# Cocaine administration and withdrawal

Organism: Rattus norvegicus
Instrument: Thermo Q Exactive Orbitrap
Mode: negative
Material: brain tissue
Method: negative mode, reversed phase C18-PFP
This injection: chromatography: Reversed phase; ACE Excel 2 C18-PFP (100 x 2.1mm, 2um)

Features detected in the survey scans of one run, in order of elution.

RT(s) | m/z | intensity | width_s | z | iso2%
63 | 271.0 | 8.8e3 | 4 | - | -
63 | 533.2 | 5.8e3 | 3 | 1 | -
63 | 145.0 | 1.4e4 | 2 | 1 | -
63 | 217.0 | 1.0e4 | 3 | - | -
63 | 402.1 | 1.0e4 | 2 | 1 | -
63 | 281.2 | 9.2e3 | 2 | - | -
63 | 283.3 | 7.4e3 | 2 | - | -
64 | 242.0 | 1.3e4 | 2 | - | -
65 | 254.1 | 1.8e4 | 3 | - | -
65 | 165.0 | 1.8e4 | 7 | - | -
65 | 183.0 | 2.5e4 | 6 | - | -
66 | 848.9 | 6.0e3 | 4 | 1 | -
66 | 865.0 | 5.4e3 | 4 | - | -
66 | 767.1 | 1.1e4 | 3 | - | -
66 | 665.2 | 8.3e3 | 3 | - | -
67 | 849.2 | 5.4e3 | 5 | 1 | -
68 | 168.1 | 9.2e3 | 3 | - | -
68 | 286.1 | 6.5e3 | 2 | - | -
68 | 577.2 | 3.3e4 | 3 | 1 | 8
68 | 346.1 | 2.5e4 | 2 | 1 | 4
68 | 276.1 | 2.2e4 | 4 | - | -
68 | 322.2 | 7.1e3 | 2 | 1 | -
69 | 233.0 | 1.1e4 | 2 | 1 | 25
71 | 929.1 | 1.2e4 | 3 | 1 | -
71 | 287.2 | 5.4e3 | 2 | - | -
71 | 359.1 | 1.1e4 | 2 | 1 | -
71 | 495.7 | 6.2e3 | 2 | 1 | -
71 | 187.1 | 5.8e3 | 2 | - | -
71 | 216.2 | 5.7e3 | 5 | - | -
71 | 135.0 | 2.5e4 | 3 | 1 | -
72 | 358.1 | 1.2e4 | 3 | - | -
74 | 235.0 | 1.2e4 | 4 | - | -
74 | 191.0 | 8.0e3 | 4 | - | -
74 | 190.0 | 5.9e3 | 4 | - | -
75 | 236.0 | 1.9e4 | 4 | 1 | -
75 | 277.1 | 8.7e3 | 5 | - | -
75 | 223.1 | 2.6e4 | 3 | 1 | 6
75 | 299.1 | 6.3e3 | 3 | 1 | -
77 | 461.2 | 1.2e4 | 2 | 1 | 10
77 | 230.1 | 7.5e3 | 2 | - | -
78 | 215.2 | 7.0e3 | 2 | - | -
78 | 901.4 | 6.0e3 | 2 | 1 | -
79 | 398.2 | 3.0e4 | 2 | 1 | 3
79 | 137.0 | 7.1e3 | 2 | - | -
79 | 504.2 | 5.9e3 | 2 | 1 | -
79 | 367.2 | 5.5e3 | 2 | - | -
79 | 273.1 | 9.2e3 | 2 | - | -
79 | 499.3 | 8.7e3 | 2 | 1 | 19
80 | 656.3 | 3.5e4 | 2 | 1 | 5
80 | 370.2 | 9.8e3 | 2 | - | -
80 | 473.1 | 7.1e3 | 2 | 1 | -
80 | 385.2 | 2.7e4 | 2 | 1 | -
80 | 802.9 | 1.2e4 | 2 | - | -
80 | 515.0 | 8.0e3 | 2 | 1 | -
81 | 344.2 | 2.6e4 | 2 | 1 | -
81 | 760.3 | 7.0e3 | 1 | - | -
81 | 841.4 | 2.2e4 | 2 | - | -
81 | 581.2 | 1.1e4 | 4 | - | -
81 | 957.7 | 1.0e4 | 2 | - | -
81 | 788.4 | 5.5e3 | 1 | - | -
81 | 188.1 | 2.5e4 | 2 | 1 | -
81 | 116.0 | 1.1e4 | 3 | - | -
81 | 858.1 | 7.8e3 | 2 | - | -
81 | 869.3 | 5.4e3 | 3 | - | -
82 | 401.2 | 2.1e4 | 2 | 1 | -
82 | 661.9 | 1.4e4 | 2 | 1 | -
82 | 922.2 | 1.3e4 | 2 | 1 | -
82 | 902.0 | 1.2e4 | 2 | 1 | 19
82 | 358.2 | 8.1e3 | 2 | 1 | -
82 | 274.1 | 1.5e4 | 2 | 1 | 24
82 | 440.2 | 1.0e4 | 2 | - | -
82 | 983.0 | 5.9e3 | 3 | 1 | -
83 | 194.1 | 3.2e4 | 2 | 1 | -
83 | 966.1 | 5.9e3 | 2 | - | -
83 | 870.0 | 5.4e3 | 4 | - | -
83 | 200.1 | 8.2e3 | 2 | - | -
83 | 149.0 | 7.7e3 | 2 | - | -
84 | 289.0 | 3.7e4 | 2 | 1 | 9
84 | 155.0 | 1.4e4 | 2 | 1 | -
84 | 376.4 | 8.2e3 | 3 | - | -
84 | 190.0 | 6.5e3 | 2 | - | -
84 | 473.2 | 6.3e3 | 1 | 1 | -
84 | 445.1 | 5.4e3 | 2 | - | -
84 | 423.0 | 3.5e4 | 1 | 1 | -
84 | 374.0 | 2.0e4 | 2 | - | -
84 | 386.3 | 1.3e4 | 2 | 1 | -
84 | 306.1 | 9.0e3 | 3 | 1 | -
84 | 344.2 | 7.4e3 | 2 | - | -
84 | 370.2 | 6.0e3 | 2 | - | -
84 | 553.9 | 2.5e4 | 2 | 1 | 12
84 | 329.1 | 2.2e4 | 2 | 1 | -
84 | 461.2 | 7.0e3 | 4 | - | -
84 | 417.2 | 5.4e3 | 2 | - | -
85 | 310.1 | 3.2e4 | 2 | 1 | 10
85 | 381.2 | 2.5e4 | 2 | 1 | -
85 | 404.2 | 1.5e4 | 2 | - | -
85 | 398.0 | 6.1e3 | 3 | - | -
85 | 528.8 | 1.2e4 | 2 | 1 | -
86 | 146.1 | 8.4e3 | 2 | - | -
86 | 88.1 | 6.8e3 | 2 | - | -
86 | 678.2 | 6.0e3 | 2 | 1 | -
86 | 374.2 | 3.7e4 | 2 | 1 | -
86 | 476.1 | 1.9e4 | 1 | 1 | 9
87 | 257.0 | 2.8e4 | 1 | 1 | -
87 | 204.1 | 1.6e4 | 2 | - | -
87 | 290.1 | 9.8e3 | 2 | 1 | -
87 | 501.2 | 3.5e4 | 2 | 1 | -
87 | 454.2 | 1.6e4 | 2 | 1 | 19
87 | 317.1 | 9.0e3 | 2 | - | -
87 | 283.2 | 6.0e3 | 3 | - | -
87 | 769.0 | 1.1e4 | 2 | - | -
87 | 272.2 | 9.5e3 | 2 | - | -
87 | 400.1 | 5.8e3 | 3 | - | -
87 | 482.2 | 5.3e3 | 3 | 1 | -
88 | 494.8 | 1.7e4 | 1 | 1 | 22
88 | 236.1 | 1.6e4 | 2 | - | -
88 | 224.1 | 8.8e3 | 2 | - | -
88 | 483.9 | 8.8e3 | 3 | 1 | -
88 | 453.2 | 8.6e3 | 2 | - | -
88 | 506.2 | 7.4e3 | 2 | 1 | -
88 | 394.1 | 6.8e3 | 2 | - | -
88 | 429.2 | 5.3e3 | 2 | - | -
88 | 243.2 | 2.5e4 | 2 | - | -
88 | 440.2 | 1.6e4 | 2 | 1 | -
88 | 244.2 | 7.6e3 | 2 | - | -
89 | 350.1 | 2.1e4 | 5 | - | -
89 | 465.1 | 1.7e4 | 3 | 1 | 10
89 | 167.1 | 9.3e3 | 2 | - | -
89 | 549.3 | 6.5e3 | 2 | 1 | -
89 | 166.0 | 5.8e3 | 2 | - | -
89 | 324.2 | 3.1e4 | 2 | 1 | 11
89 | 221.2 | 2.4e4 | 2 | - | -
89 | 649.9 | 1.2e4 | 1 | 1 | -
89 | 289.1 | 1.0e4 | 3 | - | -
89 | 540.9 | 8.0e3 | 1 | - | -
89 | 256.2 | 7.9e3 | 2 | - | -
89 | 629.1 | 5.9e3 | 4 | - | -
89 | 215.2 | 5.3e3 | 2 | - | -
90 | 216.1 | 3.0e4 | 2 | 1 | -
90 | 206.1 | 2.3e4 | 2 | - | -
90 | 301.2 | 9.7e3 | 2 | - | -
90 | 623.0 | 8.8e3 | 2 | 1 | -
90 | 700.1 | 9.5e3 | 3 | 1 | -
90 | 259.2 | 8.8e3 | 2 | 1 | -
90 | 302.2 | 8.0e3 | 2 | - | -
90 | 612.1 | 7.8e3 | 2 | - | -
90 | 475.2 | 6.3e3 | 3 | - | -
91 | 257.1 | 2.5e4 | 2 | 1 | -
91 | 476.2 | 2.1e4 | 2 | 1 | -
91 | 274.1 | 1.4e4 | 2 | - | -
91 | 680.1 | 1.0e4 | 2 | - | -
91 | 620.0 | 7.6e3 | 3 | - | -
91 | 305.1 | 7.6e3 | 2 | - | -
91 | 389.1 | 6.1e3 | 6 | - | -
91 | 228.1 | 2.4e4 | 2 | - | -
91 | 451.1 | 1.5e4 | 2 | 1 | -
91 | 503.1 | 1.3e4 | 2 | 1 | -
91 | 882.0 | 8.5e3 | 2 | 1 | -
91 | 634.0 | 8.0e3 | 2 | - | -
91 | 973.1 | 7.3e3 | 4 | - | -
91 | 908.4 | 7.2e3 | 1 | - | -
91 | 833.1 | 6.6e3 | 5 | - | -
91 | 227.1 | 6.0e3 | 3 | - | -
91 | 111.0 | 5.8e3 | 3 | - | -
91 | 711.0 | 5.5e3 | 1 | - | -
92 | 736.0 | 3.3e4 | 1 | 1 | 13
92 | 567.2 | 2.8e4 | 2 | 1 | -
92 | 681.1 | 1.5e4 | 2 | 1 | 13
92 | 606.3 | 5.5e3 | 3 | - | -
92 | 279.1 | 5.4e3 | 2 | - | -
92 | 330.1 | 3.6e4 | 2 | 1 | -
92 | 835.1 | 3.5e4 | 2 | - | -
92 | 597.9 | 1.8e4 | 3 | - | -
92 | 444.2 | 1.6e4 | 2 | - | -
92 | 712.1 | 1.4e4 | 3 | - | -
92 | 865.7 | 1.1e4 | 2 | 1 | -
92 | 251.1 | 7.8e3 | 2 | - | -
92 | 207.1 | 5.4e3 | 4 | - | -
93 | 542.8 | 2.8e4 | 2 | 1 | -
93 | 301.1 | 7.5e3 | 2 | - | -
93 | 964.7 | 8.1e3 | 3 | - | -
93 | 720.3 | 7.2e3 | 2 | 1 | -
93 | 420.2 | 1.3e4 | 2 | - | -
93 | 229.1 | 9.3e3 | 2 | - | -
94 | 372.2 | 2.8e4 | 2 | 1 | 7
94 | 753.1 | 2.0e4 | 2 | 1 | 13
94 | 664.0 | 1.3e4 | 1 | 1 | -
94 | 810.2 | 1.2e4 | 2 | - | -
94 | 393.2 | 1.1e4 | 2 | - | -
94 | 713.0 | 1.1e4 | 2 | 1 | -
94 | 634.2 | 5.8e3 | 2 | - | -
94 | 761.1 | 3.7e4 | 1 | 1 | 16
94 | 369.1 | 3.4e4 | 1 | 1 | -
94 | 409.2 | 1.0e4 | 2 | 1 | -
94 | 971.7 | 9.0e3 | 3 | - | -
94 | 478.1 | 6.0e3 | 2 | - | -
94 | 729.3 | 5.7e3 | 2 | - | -
95 | 946.0 | 1.8e4 | 1 | 1 | 22
95 | 663.0 | 1.3e4 | 1 | - | -
95 | 935.0 | 1.3e4 | 2 | 1 | -
